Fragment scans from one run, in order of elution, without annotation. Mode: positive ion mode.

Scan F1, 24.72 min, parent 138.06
67.032;0.034,69.003;0.170,95.945;1.000,97.024;0.306,109.854;0.349,110.872;0.027,119.836;0.180,122.056;0.078

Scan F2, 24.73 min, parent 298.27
109.052;0.038,111.065;0.082,133.113;0.033,140.136;0.039,151.162;0.036,155.141;0.031,156.002;0.036,175.048;0.037,179.148;0.113,191.151;0.036,197.158;0.061,214.118;0.046,216.065;0.036,218.207;0.048,228.087;0.047,238.155;0.059,239.227;0.120,241.159;0.067,242.212;0.083,245.078;0.156,252.093;0.094,253.082;0.049,254.070;0.138,255.107;0.101,256.211;0.112,257.070;0.070,262.095;0.085,263.225;0.406,263.927;0.036,266.134;0.033,270.293;0.138,271.186;0.073,280.187;0.895,281.081;1.000,282.306;0.036,284.067;0.046

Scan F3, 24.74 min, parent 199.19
72.030;0.115,78.981;0.049,80.081;0.053,80.887;0.225,82.041;0.087,82.901;0.202,83.943;0.140,85.931;0.113,93.012;0.059,93.957;0.061,95.021;0.083,95.860;0.049,98.006;0.234,101.135;0.062,108.002;0.108,109.003;0.058,109.856;0.082,111.094;0.083,112.132;0.050,114.041;0.070,121.132;0.051,121.901;0.089,128.088;0.063,129.080;0.108,135.072;0.057,139.007;0.092,140.056;0.089,152.923;0.084,155.002;0.106,157.070;0.120,158.070;0.059,163.109;0.055,169.185;0.066,171.116;0.128,181.072;1.000,182.109;0.086

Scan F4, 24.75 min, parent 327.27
110.851;0.023,133.057;0.074,142.984;0.028,167.015;0.036,171.053;0.025,171.968;0.030,175.077;0.027,184.064;0.026,199.094;0.040,213.268;0.022,215.092;0.053,226.122;0.095,227.029;0.056,230.099;0.023,239.017;0.026,245.165;0.028,247.072;0.026,253.244;0.029,257.010;0.054,267.022;0.075,268.184;0.216,269.127;0.028,270.283;0.034,271.181;0.044,281.139;0.187,282.202;0.048,283.112;0.060,284.019;0.073,284.935;0.028,291.244;0.076,295.160;0.166,299.202;0.113,300.279;0.040,309.159;1.000,310.190;0.162

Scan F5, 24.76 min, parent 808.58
318.250;0.068,349.282;0.397,414.167;0.070,416.250;0.045,419.870;0.140,430.121;0.120,451.196;0.221,458.440;0.203,478.284;0.119,498.713;0.269,512.682;0.980,599.000;0.041,640.898;0.556,645.113;0.356,680.202;0.233,680.770;1.000,682.471;0.369,691.038;0.114,706.718;0.495,724.290;0.278,727.833;0.282,740.167;0.056,744.527;0.137,749.355;0.374,754.264;0.513,766.552;0.174,780.850;0.598,789.613;0.259,790.249;0.804,791.315;0.565

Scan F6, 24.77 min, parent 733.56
273.157;0.184,362.946;0.084,369.090;0.233,372.951;0.104,383.219;0.105,387.213;0.109,391.317;0.178,476.296;0.153,477.385;0.092,478.828;0.293,479.487;0.225,496.262;0.246,497.320;0.473,516.394;0.246,522.283;0.096,550.160;0.287,559.373;0.133,571.476;0.245,578.463;0.088,595.207;0.127,605.035;0.173,611.365;0.105,615.215;0.229,618.339;0.119,635.067;0.191,671.247;0.103,675.489;0.236,677.414;0.254,689.863;0.133,691.426;0.149,696.953;0.273,698.367;0.105,701.572;0.145,703.400;0.130,714.861;1.000,715.723;0.331

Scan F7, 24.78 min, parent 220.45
94.974;0.066,98.093;0.096,107.901;0.030,109.105;0.042,109.930;0.042,123.073;0.040,124.115;0.057,131.085;0.039,134.048;0.041,135.880;0.093,137.971;0.079,147.853;0.049,150.046;0.181,151.005;0.088,152.159;0.060,160.180;0.118,161.066;0.052,161.927;0.167,163.204;0.034,164.029;0.091,165.062;0.055,174.155;0.094,175.157;0.192,176.106;0.105,177.006;0.209,178.002;0.217,179.103;0.416,180.155;0.051,185.185;0.058,189.128;0.124,190.835;0.035,193.196;0.132,202.077;1.000,203.127;0.678,204.161;0.521,204.929;0.070

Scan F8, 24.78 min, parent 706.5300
322.389;0.165,336.779;0.088,341.357;0.068,366.360;0.075,385.397;0.314,420.092;0.182,423.458;0.077,462.251;0.336,477.368;0.073,478.305;0.133,489.901;0.101,503.028;0.097,514.540;0.079,517.326;0.242,547.486;0.120,553.323;0.088,561.004;0.153,564.954;0.123,569.872;0.080,575.489;0.128,578.210;0.202,586.217;0.142,588.212;0.368,599.115;0.082,607.278;0.107,616.649;0.109,627.116;0.092,631.368;0.074,645.629;0.079,662.283;0.074,662.848;0.145,669.813;0.296,671.411;0.380,683.498;0.174,688.197;1.000,689.095;0.590

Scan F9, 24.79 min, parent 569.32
170.992;0.106,256.091;0.152,262.981;0.081,284.080;0.117,317.311;0.129,322.159;0.116,325.225;0.179,337.229;0.085,350.399;0.282,370.183;0.112,419.448;0.084,441.318;0.182,442.032;0.104,444.084;0.133,449.057;0.092,451.363;0.209,457.149;0.115,472.440;0.304,482.942;0.158,487.708;0.078,490.046;0.140,492.145;0.103,511.489;0.231,523.028;0.495,524.322;0.201,524.982;0.400,526.442;0.248,533.333;0.081,536.899;0.085,539.203;0.086,541.333;0.473,549.015;0.243,550.549;0.172,551.139;1.000,552.385;0.206,554.807;0.119

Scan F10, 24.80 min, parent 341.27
173.021;0.041,174.037;0.021,174.986;0.013,180.135;0.020,211.093;0.019,220.827;0.020,230.139;0.017,232.229;0.020,239.131;0.015,241.228;0.035,247.295;0.021,256.172;0.054,261.126;0.016,264.236;0.018,270.335;0.014,279.306;0.029,280.140;0.027,281.177;0.061,285.333;0.091,295.135;0.082,296.138;0.056,297.076;0.067,298.094;0.050,299.228;0.064,300.237;0.019,305.216;0.058,306.184;0.014,309.214;0.023,310.136;0.015,312.242;0.021,313.264;0.046,323.193;0.450,324.183;0.087,326.156;0.069,332.096;0.013,341.275;1.000

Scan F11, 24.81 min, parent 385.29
199.144;0.022,217.246;0.036,249.065;0.020,282.084;0.038,302.801;0.020,317.291;0.036,325.169;0.032,329.223;0.028,338.962;0.043,340.123;0.022,341.215;0.079,349.214;1.000,353.079;0.024,356.326;0.045,357.169;0.036,358.117;0.021,367.050;0.270,368.129;0.087,376.865;0.029

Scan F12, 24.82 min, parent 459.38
211.253;0.036,260.963;0.068,263.297;0.037,277.036;0.039,281.051;0.035,299.196;0.048,299.907;0.042,313.184;0.052,318.393;0.054,332.313;0.049,342.969;0.134,359.340;0.035,372.982;0.086,381.327;0.061,383.001;0.048,390.902;0.040,391.405;0.045,393.078;0.063,402.249;0.046,402.793;0.062,412.709;0.074,413.287;0.040,414.057;0.093,414.853;0.096,415.445;0.078,416.043;0.039,422.985;0.095,426.762;0.062,428.316;0.056,430.216;0.076,432.447;0.053,437.208;0.058,441.163;1.000,442.414;0.226,450.281;0.136,459.380;0.665

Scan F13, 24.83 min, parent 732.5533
227.000;0.032,378.275;0.062,386.250;0.033,410.368;0.174,414.111;0.060,426.457;0.072,453.108;0.060,458.213;0.437,461.244;0.105,467.995;0.104,492.300;0.065,496.266;0.307,497.833;0.027,503.132;0.073,540.383;0.042,547.293;0.116,576.505;0.104,579.046;0.087,611.130;0.061,616.679;0.142,618.559;0.344,627.277;0.081,645.307;0.211,657.873;0.072,660.360;0.087,670.417;0.032,685.922;0.491,687.511;0.321,689.243;0.164,694.718;0.299,696.475;0.212,704.534;0.052,714.041;1.000,714.663;0.083

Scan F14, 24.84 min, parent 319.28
122.090;0.035,145.060;0.029,151.132;0.078,159.135;0.039,167.131;0.057,174.884;0.031,191.244;0.039,192.187;0.038,202.254;0.029,205.119;0.034,216.266;0.063,222.927;0.051,224.917;0.052,227.148;0.038,234.135;0.048,234.997;0.051,237.154;0.040,241.306;0.109,245.307;0.042,246.136;0.029,247.177;0.030,249.229;0.031,257.209;0.073,260.275;0.049,260.961;0.125,265.094;0.049,273.038;0.070,274.212;0.043,274.902;0.067,279.118;0.050,283.030;0.112,287.233;0.077,291.285;0.034,301.133;1.000,302.052;0.273,304.129;0.035

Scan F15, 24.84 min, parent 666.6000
265.959;0.194,267.905;0.303,274.174;0.246,292.162;0.286,314.142;0.261,325.008;0.325,326.036;0.278,372.223;0.292,389.344;0.617,415.467;0.447,423.420;0.365,426.324;0.276,453.241;0.202,457.179;0.201,463.205;0.214,464.120;0.379,516.249;0.332,521.233;0.277,538.342;0.469,540.423;0.223,550.819;0.262,576.412;0.241,595.065;0.203,598.680;0.452,606.216;0.303,618.394;0.288,619.778;0.212,621.387;0.387,622.576;0.291,623.388;0.243,630.151;0.437,634.137;0.316,647.505;0.246,648.190;0.967,648.847;1.000,649.415;0.599

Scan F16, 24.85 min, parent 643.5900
225.039;0.109,269.279;0.103,273.010;0.114,283.286;0.103,292.149;0.164,354.364;0.081,360.673;0.151,363.271;0.189,371.394;0.110,376.745;0.133,407.980;0.107,423.077;0.140,426.327;0.140,432.178;0.147,434.501;0.127,459.329;0.074,466.250;0.112,483.169;0.143,494.112;0.099,494.994;0.135,502.696;0.102,516.299;0.133,517.454;0.075,526.007;0.092,549.116;0.282,554.952;0.131,563.069;0.410,564.015;0.199,575.283;0.126,585.177;0.079,598.244;0.528,599.243;0.295,605.353;0.375,611.515;0.152,625.096;1.000,633.933;0.132

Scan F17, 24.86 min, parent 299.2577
133.110;0.058,146.157;0.032,164.162;0.037,166.996;0.034,170.102;0.062,199.212;0.042,200.096;0.076,200.961;0.068,203.072;0.041,207.030;0.047,210.051;0.032,213.212;0.033,216.171;0.126,228.057;0.081,229.201;0.065,232.979;0.073,240.072;0.177,241.141;0.206,242.796;0.054,246.008;0.060,254.110;0.056,255.266;0.132,256.190;0.122,258.246;0.094,264.200;0.093,265.297;0.035,267.142;0.039,268.106;0.076,269.239;0.047,272.272;0.211,273.124;0.095,282.071;1.000,283.100;0.290,284.033;0.062,285.197;0.053,294.908;0.055

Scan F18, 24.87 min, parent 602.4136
274.148;0.037,275.097;0.039,299.032;0.025,307.178;0.031,327.796;0.033,353.296;0.053,356.230;0.041,374.041;0.097,378.225;0.032,392.270;0.076,416.230;0.029,418.450;0.031,471.436;0.076,474.217;0.041,475.061;0.032,476.132;0.047,489.246;1.000,490.367;0.223,498.060;0.025,502.398;0.030,523.304;0.041,530.218;0.029,534.463;0.029,543.497;0.042,556.175;0.028,558.404;0.047,561.413;0.067,566.072;0.044,567.236;0.028,571.146;0.031,572.317;0.061,574.007;0.033,583.817;0.025,584.387;0.601,585.377;0.275,593.136;0.031

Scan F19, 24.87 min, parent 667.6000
225.096;0.250,233.158;0.271,272.842;0.575,291.038;0.380,303.040;0.176,320.894;0.206,343.100;0.376,359.099;0.233,377.236;0.339,385.375;0.332,461.274;0.596,468.405;0.249,469.319;0.248,473.204;0.206,494.183;0.878,495.586;0.491,501.494;0.592,503.120;0.245,535.559;0.428,538.588;0.295,539.496;0.168,547.576;0.283,552.206;0.194,559.413;0.170,573.498;0.175,580.669;0.295,588.994;0.181,605.316;0.446,612.355;0.247,614.537;0.526,623.492;1.000,624.285;0.253,635.329;0.244,648.881;0.997,649.644;0.737,650.333;0.902

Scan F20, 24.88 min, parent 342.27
159.065;0.054,175.155;0.067,184.219;0.048,194.223;0.048,206.023;0.049,207.836;0.057,210.064;0.039,210.752;0.039,220.077;0.094,221.253;0.053,224.234;0.063,235.017;0.056,239.997;0.069,241.264;0.039,256.153;0.187,257.254;0.072,272.248;0.126,278.222;0.071,282.169;0.161,285.051;0.055,286.196;0.217,287.241;0.086,288.309;0.107,292.272;0.043,296.308;0.252,297.175;0.127,298.043;0.074,298.946;0.206,299.911;0.068,306.228;0.097,310.327;0.049,314.140;0.265,324.123;1.000,325.224;0.347,327.069;0.103,333.660;0.073

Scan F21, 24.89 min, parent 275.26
125.134;0.027,145.998;0.034,149.100;0.062,151.128;0.027,172.201;0.051,173.058;0.046,175.095;0.090,187.157;0.055,194.073;0.032,201.080;0.058,202.114;0.094,203.216;0.037,211.811;0.030,215.171;0.131,216.003;0.112,217.209;0.076,218.142;0.029,219.115;0.080,227.146;0.079,229.071;0.154,230.200;0.183,230.982;0.063,232.165;0.094,232.956;0.145,234.119;0.078,235.192;0.033,240.160;0.031,243.133;0.053,245.103;0.058,247.202;0.236,247.877;0.047,257.041;1.000,258.202;0.110,259.124;0.030,260.113;0.075,275.260;0.429

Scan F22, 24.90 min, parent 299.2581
172.217;0.026,193.112;0.023,197.143;0.074,200.102;0.023,201.087;0.024,210.844;0.039,213.143;0.038,214.185;0.024,217.161;0.029,218.018;0.036,221.062;0.029,225.106;0.022,226.246;0.031,227.011;0.031,235.066;0.042,239.161;0.094,240.158;0.061,241.058;0.032,242.962;0.050,245.173;0.065,253.249;0.073,254.299;0.023,255.110;0.063,257.062;0.159,258.139;0.021,263.164;0.078,264.201;0.023,267.090;0.072,271.114;0.118,272.210;0.028,281.142;1.000,282.128;0.237,283.028;0.030,284.249;0.024

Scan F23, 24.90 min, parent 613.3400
213.265;0.255,335.307;0.124,337.285;0.097,346.411;0.117,353.393;0.108,368.989;0.149,399.324;0.254,418.197;0.242,425.242;0.133,445.415;0.106,446.166;0.090,452.319;0.089,485.188;0.225,486.560;0.106,492.655;0.140,497.313;0.102,501.660;0.096,509.306;0.197,529.276;0.083,530.449;0.094,543.432;0.096,546.194;0.088,552.287;0.107,554.605;0.167,555.236;0.253,556.193;0.351,564.090;0.266,569.120;0.102,570.894;0.221,577.370;0.115,579.537;0.088,584.705;0.099,585.926;0.189,595.170;1.000,595.926;0.643,598.992;0.210

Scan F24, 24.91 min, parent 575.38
226.973;0.101,230.118;0.063,278.060;0.109,300.252;0.065,303.302;0.193,321.098;0.054,343.206;0.107,350.402;0.057,375.238;0.054,391.258;0.106,403.157;0.070,405.223;0.087,425.313;0.068,429.366;0.116,440.436;0.067,447.529;0.102,453.322;0.077,459.145;0.073,462.004;0.055,489.662;0.121,491.564;0.115,495.161;0.069,505.530;0.122,511.195;0.055,512.419;0.159,515.997;0.068,530.332;0.133,530.928;0.072,531.566;0.064,539.182;0.188,540.390;0.074,552.319;0.094,556.475;0.162,557.074;1.000,558.351;0.116,566.282;0.238

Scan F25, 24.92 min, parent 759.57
215.258;0.317,314.193;0.205,369.365;0.298,392.294;0.172,438.366;0.439,443.378;0.108,447.888;0.170,457.115;0.186,461.069;0.307,462.249;0.218,476.422;0.408,490.462;0.553,501.167;0.397,552.371;0.112,600.150;0.441,607.572;1.000,609.699;0.194,620.172;0.422,629.201;0.209,632.414;0.612,647.647;0.326,671.360;0.127,677.488;0.374,678.123;0.245,689.376;0.245,695.450;0.226,701.432;0.530,710.266;0.523,714.248;0.685,715.330;0.672,720.717;0.429,723.149;0.327,740.167;0.078,741.176;0.692,742.772;0.534,751.004;0.404

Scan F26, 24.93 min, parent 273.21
143.019;0.029,160.942;0.067,163.123;0.022,185.169;0.055,199.061;0.520,203.198;0.024,213.130;0.037,214.079;0.030,215.086;0.032,216.803;0.058,227.076;0.028,229.041;0.033,231.062;0.047,241.010;1.000,244.997;0.084,255.184;0.226,256.252;0.051,258.274;0.022,259.071;0.121

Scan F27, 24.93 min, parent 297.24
125.131;0.055,154.054;0.049,164.949;0.037,169.050;0.073,175.167;0.054,176.158;0.032,177.143;0.063,183.051;0.058,194.072;0.065,197.251;0.037,201.204;0.036,204.911;0.058,222.995;0.101,225.166;0.035,226.264;0.121,227.158;0.051,228.170;0.039,235.258;0.032,237.160;0.062,239.220;0.128,241.039;0.109,247.289;0.042,251.193;0.085,252.018;0.224,253.278;0.107,255.231;0.089,256.151;0.034,261.148;0.038,265.267;0.061,267.220;0.040,269.161;0.292,275.189;0.045,279.155;1.000,280.131;0.320,282.144;0.087,283.241;0.036

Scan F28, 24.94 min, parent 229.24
68.047;0.059,83.102;0.061,88.029;0.657,98.989;0.043,102.022;0.330,103.037;0.172,116.112;0.172,117.035;0.104,130.033;0.121,142.169;0.214,144.035;0.099,145.106;0.080,159.199;0.090,161.171;0.067,170.081;0.079,172.153;0.072,173.018;0.089,182.170;0.090,182.968;0.126,185.028;0.113,186.013;0.102,196.917;0.077,198.116;0.052,201.078;0.389,202.090;0.052,211.017;1.000,212.110;0.288,214.074;0.048

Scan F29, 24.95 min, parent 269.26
112.128;0.046,122.927;0.048,134.982;0.032,148.968;0.029,152.080;0.024,158.920;0.065,163.168;0.048,165.087;0.029,171.150;0.021,174.951;0.024,185.104;0.037,186.944;0.026,188.102;0.029,194.036;0.175,194.863;0.388,199.022;0.102,207.166;0.054,208.150;0.036,209.243;0.067,210.082;0.079,211.146;0.044,212.008;0.078,213.174;0.045,223.056;0.148,224.141;0.115,225.241;0.044,226.223;0.046,227.044;0.083,228.212;0.065,233.274;0.083,237.287;0.030,241.125;0.148,242.145;0.042,251.069;1.000,252.135;0.090,254.020;0.128

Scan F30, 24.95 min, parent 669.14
343.172;0.402,348.192;0.126,371.258;0.237,390.333;0.234,397.284;0.173,409.957;0.184,416.225;0.380,420.957;0.195,422.177;0.149,427.237;0.235,434.366;0.126,449.284;0.211,456.204;0.162,477.409;0.166,499.282;0.238,525.202;0.152,539.471;0.457,549.100;0.349,550.806;0.405,566.226;0.324,568.068;0.166,579.860;0.201,581.579;0.150,585.194;0.131,607.051;0.411,609.043;0.471,622.931;0.487,625.516;0.281,626.203;0.571,627.477;0.287,632.255;0.219,633.200;0.977,650.752;0.939,651.416;1.000,652.253;0.414,661.067;0.488

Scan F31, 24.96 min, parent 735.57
272.077;0.070,357.027;0.033,371.359;0.027,373.193;0.030,388.890;0.021,411.355;0.065,415.195;0.062,433.290;0.033,456.237;0.044,469.167;0.037,482.486;0.076,483.230;0.065,484.209;0.039,520.445;0.023,535.585;0.040,544.165;0.042,545.056;0.027,546.115;0.070,547.308;0.097,589.117;0.065,598.450;0.058,635.362;0.021,646.047;0.029,647.141;0.208,656.466;0.037,671.531;0.021,672.835;0.056,677.547;0.082,689.100;0.095,693.983;0.066,698.478;0.113,703.287;0.022,707.401;0.126,717.054;1.000

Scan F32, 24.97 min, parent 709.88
268.086;0.110,316.294;0.220,333.978;0.119,396.448;0.187,401.071;0.642,405.164;0.150,445.110;0.154,453.238;0.108,471.002;0.140,474.150;0.124,548.575;0.141,563.061;0.228,582.237;0.194,593.970;0.174,613.919;0.143,614.432;0.117,623.268;0.260,639.723;0.152,641.925;0.216,650.534;0.122,651.324;0.302,652.362;0.515,656.148;0.198,663.312;0.140,665.014;0.388,665.697;0.230,666.338;0.250,668.119;0.382,672.097;0.242,677.334;0.367,678.258;0.271,679.429;0.286,681.301;0.404,691.458;1.000,692.300;0.290,693.050;0.167

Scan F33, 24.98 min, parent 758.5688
273.256;0.235,318.693;0.210,337.371;0.227,356.229;0.261,430.481;0.224,439.087;0.186,446.161;0.308,476.436;0.288,478.859;0.151,482.175;0.181,497.176;0.200,511.176;0.224,513.119;0.150,536.919;0.136,538.123;0.325,564.376;0.160,577.174;0.144,593.424;0.226,595.332;0.279,603.665;0.142,639.494;0.177,640.403;0.158,640.983;0.314,649.641;0.246,655.360;0.188,659.898;0.217,661.032;0.300,690.029;0.192,696.495;0.190,703.663;0.273,712.149;0.194,722.151;0.407,726.398;0.241,740.122;1.000,740.873;0.464,741.428;0.383

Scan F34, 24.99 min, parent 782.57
344.036;0.154,376.652;0.175,400.862;0.172,490.691;0.124,492.399;0.458,499.243;0.313,510.906;0.201,522.031;0.210,526.326;0.271,542.492;0.449,544.619;0.263,545.864;0.151,551.362;0.200,558.298;0.342,565.409;0.372,583.512;0.213,597.453;0.183,623.495;0.411,639.559;0.306,662.410;0.275,680.234;0.288,701.368;0.203,702.280;0.208,703.549;0.549,704.882;0.146,720.867;0.187,722.963;0.912,728.010;0.568,738.249;0.301,746.368;0.206,747.288;0.772,750.628;0.948,752.470;0.133,764.285;1.000,765.090;0.867,765.664;0.213

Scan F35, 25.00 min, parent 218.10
71.988;0.033,99.068;0.048,100.035;0.030,119.970;0.033,123.011;0.065,125.999;0.454,129.092;0.026,134.081;0.058,135.930;0.070,138.072;0.173,147.128;0.033,150.006;0.046,158.121;0.055,159.034;0.081,159.857;0.090,161.072;0.131,161.977;0.125,163.115;0.135,167.967;0.587,171.886;0.082,173.222;0.114,175.044;0.120,176.096;0.185,176.987;0.293,182.177;0.036,186.000;0.639,188.111;0.142,189.117;0.139,190.215;0.539,200.142;1.000,201.066;0.208,202.215;0.051

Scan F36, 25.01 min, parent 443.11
185.041;0.138,208.999;0.081,211.115;0.064,213.232;0.056,227.248;0.385,229.066;0.045,237.119;0.168,241.935;0.059,255.140;1.000,261.129;0.100,265.007;0.045,269.289;0.095,271.130;0.088,273.224;0.073,279.315;0.117,283.075;0.071,286.136;0.048,286.920;0.045,297.132;0.432,298.080;0.122,314.185;0.058,315.117;0.874,356.357;0.078,358.989;0.088,374.928;0.050,379.234;0.044,383.143;0.118,385.098;0.083,397.027;0.244,398.085;0.147,399.128;0.066,407.290;0.112,413.305;0.061,424.190;0.333,425.037;0.601,426.392;0.123

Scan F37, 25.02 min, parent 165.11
59.012;0.102,82.985;0.170,84.876;0.030,96.090;0.055,96.946;0.026,105.082;0.036,107.060;0.031,108.983;0.099,121.000;0.073,122.022;0.138,122.952;0.286,124.052;1.000,125.919;0.030,134.977;0.052,137.012;0.080,144.040;0.024,147.028;0.491,148.031;0.970

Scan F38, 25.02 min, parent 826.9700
356.338;0.231,367.084;0.347,401.738;0.396,493.747;0.246,494.289;0.090,509.341;0.238,528.381;0.144,529.262;0.371,535.303;0.349,564.468;0.082,579.030;0.111,581.046;0.154,600.062;0.299,632.584;0.221,635.570;0.277,693.038;0.171,700.499;0.473,710.858;0.482,711.432;0.221,721.419;0.357,723.887;0.370,730.162;0.276,738.527;0.104,747.168;0.134,752.611;0.171,755.225;0.318,759.440;0.357,762.677;0.343,766.393;0.586,767.328;0.765,781.388;0.298,783.164;0.370,798.745;0.290,799.938;0.306,808.349;1.000,809.285;0.723

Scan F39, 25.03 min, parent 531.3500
193.068;0.041,243.252;0.069,323.220;0.029,329.238;0.030,331.118;0.026,332.329;0.028,335.138;0.027,352.062;0.034,370.395;0.038,389.317;0.038,404.313;0.049,427.311;0.025,431.418;0.026,432.095;0.040,449.424;0.060,451.978;0.029,453.942;0.077,459.173;0.033,461.177;0.042,463.254;0.050,467.065;0.036,471.284;0.029,473.260;0.028,474.471;0.034,476.133;0.043,483.244;0.067,485.004;0.104,487.417;0.181,495.077;0.176,500.338;0.026,501.100;0.036,502.326;0.037,503.164;0.035,513.189;0.415,516.041;0.045,531.354;1.000

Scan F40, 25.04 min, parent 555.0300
203.195;0.072,214.125;0.148,221.164;0.090,262.269;0.072,280.969;0.097,324.978;0.121,370.706;0.078,381.365;0.071,383.006;0.108,392.382;0.143,399.018;0.111,406.200;0.130,409.780;0.099,410.305;0.161,423.352;0.074,424.498;0.077,425.492;0.164,427.147;0.522,427.975;0.192,431.102;0.076,467.479;0.130,475.212;0.081,484.217;0.087,490.553;0.096,494.700;0.101,509.321;0.322,511.165;0.153,512.352;0.099,513.232;0.093,517.292;0.100,522.067;0.074,525.365;0.213,526.010;0.076,536.253;0.654,537.175;1.000,538.261;0.135

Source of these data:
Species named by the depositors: Coral reef sea water
Mass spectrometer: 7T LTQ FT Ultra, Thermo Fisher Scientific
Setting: near-shore hard bottom reef
Material: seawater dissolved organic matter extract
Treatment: off reef seawater
Method: reverse phase LC, positive ESI, FT-ICR
Project: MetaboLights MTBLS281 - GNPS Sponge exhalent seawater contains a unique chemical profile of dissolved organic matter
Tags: Coral reef sea water
